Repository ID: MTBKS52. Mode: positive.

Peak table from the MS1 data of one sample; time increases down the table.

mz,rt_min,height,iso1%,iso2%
201.014,10.12,1.2e1,-,-
113.019,10.13,1.3e1,-,-
243.892,10.13,9.1e0,-,-
144.982,10.14,1.0e1,-,-
139.992,10.15,2.8e1,-,-
157.999,10.16,1.4e1,-,-
113.014,10.16,1.5e1,-,-
346.301,10.18,2.6e1,-,-
100.009,10.19,1.1e1,-,-
660.383,10.20,2.0e1,-,-
337.251,10.20,2.0e1,-,-
569.244,10.20,1.0e1,-,-
367.152,10.21,3.5e1,-,-
261.227,10.21,2.3e1,-,-
354.281,10.22,3.0e1,-,-
571.245,10.22,1.5e1,-,-
145.935,10.22,1.7e1,-,-
156.974,10.22,9.1e0,-,-
186.959,10.23,3.6e1,-,-
498.326,10.23,1.3e1,-,-
694.405,10.24,4.9e1,-,-
111.987,10.24,1.6e1,-,-
732.313,10.24,1.1e1,-,-
115.964,10.25,2.8e1,-,-
336.263,10.26,1.0e1,-,-
182.984,10.27,2.4e1,-,-
366.147,10.27,1.8e1,-,-
368.155,10.28,2.3e1,-,-
154.994,10.28,2.3e1,-,-
241.887,10.29,2.0e1,-,-
243.893,10.29,7.6e0,-,-
346.295,10.30,2.0e1,-,-
700.370,10.30,1.3e1,-,-
360.312,10.30,1.3e1,-,-
139.989,10.31,4.0e1,-,-
404.345,10.31,1.7e1,-,-
390.324,10.31,1.5e1,-,-
137.982,10.31,1.0e1,-,-
138.989,10.31,8.1e0,-,-
731.313,10.32,2.1e1,-,-
158.005,10.32,1.5e1,-,-
258.891,10.33,1.1e1,-,-
117.973,10.33,9.4e0,-,-
335.267,10.33,2.7e1,-,-
140.999,10.33,1.3e1,-,-
660.368,10.33,1.2e1,-,-
112.962,10.34,1.4e1,-,-
700.352,10.34,1.2e1,-,-
184.983,10.35,1.6e1,-,-
695.424,10.35,1.4e1,-,-
368.143,10.35,1.2e1,-,-
117.966,10.36,1.1e1,-,-
412.216,10.37,8.1e0,-,-
156.978,10.38,1.1e1,-,-
477.296,10.38,1.9e1,-,-
169.975,10.38,1.4e1,-,-
337.232,10.38,8.1e0,-,-
113.016,10.39,2.0e1,-,-
660.387,10.39,1.0e1,-,-
126.965,10.40,1.0e1,-,-
241.890,10.42,2.4e1,-,-
185.988,10.42,9.5e0,-,-
139.988,10.43,3.4e1,-,-
112.965,10.43,1.5e1,-,-
101.068,10.43,1.0e1,-,-
100.012,10.43,9.8e0,-,-
393.249,10.44,7.1e0,-,-
366.157,10.44,2.0e1,-,-
110.523,10.44,1.2e1,-,-
261.226,10.45,3.6e1,-,-
335.267,10.45,3.0e1,-,-
571.255,10.45,1.4e1,-,-
303.901,10.45,7.1e0,-,-
354.281,10.46,4.5e1,-,-
171.999,10.46,7.1e0,-,-
699.362,10.47,5.6e1,60,-
659.376,10.47,4.2e1,-,-
677.390,10.47,1.8e1,-,-
515.325,10.47,1.5e1,-,-
114.968,10.47,1.2e1,-,-
497.317,10.48,4.2e1,-,-
515.314,10.48,1.6e1,-,-
367.152,10.49,4.4e1,-,-
143.959,10.49,2.4e1,-,-
368.143,10.49,2.1e1,-,-
112.519,10.49,1.7e1,-,-
159.972,10.50,1.2e1,-,-
100.011,10.50,1.1e1,-,-
110.519,10.50,8.1e0,-,-
335.258,10.53,4.5e1,-,-
335.260,10.54,3.6e1,-,-
140.994,10.54,2.0e1,-,-
102.092,10.55,1.0e1,-,-
153.987,10.56,1.1e1,-,-
139.991,10.57,4.5e1,-,-
130.969,10.57,3.5e1,-,-
115.966,10.57,3.1e1,-,-
140.999,10.57,1.7e1,-,-
700.369,10.57,1.1e1,-,-
112.960,10.59,1.6e1,-,-
515.314,10.59,8.1e0,-,-
111.986,10.60,2.0e1,-,-
154.984,10.60,2.0e1,-,-
186.961,10.60,4.3e1,-,-
354.282,10.60,2.7e1,-,-
182.988,10.61,2.4e1,-,-
201.012,10.62,9.1e0,-,-
143.963,10.63,2.8e1,-,-
275.200,10.63,1.3e1,-,-
595.293,10.63,1.1e1,-,-
111.523,10.64,1.9e1,-,-
140.963,10.64,9.1e0,-,-
185.986,10.64,7.5e0,-,-
520.279,10.66,3.8e1,-,-
659.382,10.66,1.3e1,-,-
100.019,10.66,8.1e0,-,-
115.969,10.68,2.6e1,-,-
699.367,10.69,3.1e1,-,-
367.153,10.69,1.7e1,-,-
145.960,10.69,1.2e1,-,-
730.297,10.70,3.4e1,74,-
142.988,10.70,1.1e1,-,-
137.989,10.70,7.1e0,-,-
184.992,10.71,2.0e1,-,-
101.007,10.71,8.1e0,-,-
101.509,10.71,7.2e0,-,-
335.260,10.72,2.6e1,-,-
186.963,10.75,4.5e1,-,-
140.997,10.75,1.9e1,-,-
184.988,10.75,1.8e1,-,-
159.973,10.75,1.5e1,-,-
154.997,10.76,2.2e1,-,-
130.973,10.77,3.3e1,-,-
145.948,10.77,1.8e1,-,-
477.289,10.77,1.7e1,-,-
113.015,10.77,1.6e1,-,-
112.517,10.79,1.6e1,-,-
102.093,10.79,1.5e1,-,-
169.974,10.79,1.2e1,-,-
139.990,10.80,3.7e1,-,-
112.963,10.80,2.0e1,-,-
476.280,10.81,5.5e1,-,-
158.007,10.81,1.2e1,-,-
275.204,10.82,1.1e1,-,-
111.520,10.83,3.1e1,-,-
184.986,10.83,3.0e1,-,-
102.087,10.84,7.8e0,-,-
130.970,10.85,3.8e1,-,-
117.963,10.86,1.0e1,-,-
143.960,10.87,2.3e1,-,-
110.020,10.87,4.7e1,-,-
111.983,10.87,1.6e1,-,-
186.964,10.88,4.5e1,-,-
100.009,10.88,8.1e0,-,-
128.954,10.90,3.6e1,-,-
112.521,10.90,1.8e1,-,-
577.283,10.93,1.2e1,-,-
117.959,10.94,1.5e1,-,-
102.094,10.94,1.3e1,-,-
144.978,10.95,1.0e1,-,-
148.972,10.96,7.1e0,-,-
241.890,10.97,2.7e1,-,-
159.973,10.97,1.1e1,-,-
776.444,10.98,1.1e1,-,-
142.963,11.00,1.1e1,-,-
171.996,11.01,1.1e1,-,-
505.257,11.03,4.3e1,-,-
158.005,11.03,1.2e1,-,-
159.968,11.03,1.1e1,-,-
278.219,11.04,2.6e1,-,-
467.122,11.04,1.5e1,-,-
259.215,11.04,1.0e1,-,-
487.256,11.05,3.8e1,-,-
111.983,11.05,2.0e1,-,-
128.955,11.07,3.6e1,-,-
186.958,11.07,3.2e1,-,-
112.519,11.07,1.7e1,-,-
117.962,11.07,1.2e1,-,-
126.963,11.08,8.1e0,-,-
505.264,11.09,4.6e1,35,-
278.225,11.09,2.3e1,-,-
115.967,11.09,2.8e1,-,-
775.438,11.09,2.0e1,55,-
101.505,11.09,1.0e1,-,-
159.963,11.09,9.5e0,-,-
527.244,11.10,2.0e1,-,-
469.250,11.10,1.6e1,-,-
124.958,11.12,9.3e0,-,-
143.962,11.13,2.8e1,-,-
412.216,11.13,1.1e1,-,-
282.919,11.13,8.1e0,-,-
487.251,11.14,3.6e1,-,-
186.964,11.14,3.5e1,-,-
158.008,11.14,1.1e1,-,-
184.987,11.15,2.5e1,-,-
559.183,11.15,1.3e1,-,-
243.887,11.15,1.0e1,-,-
829.352,11.15,1.1e1,-,-
596.316,11.15,9.1e0,-,-
138.982,11.16,8.1e0,-,-
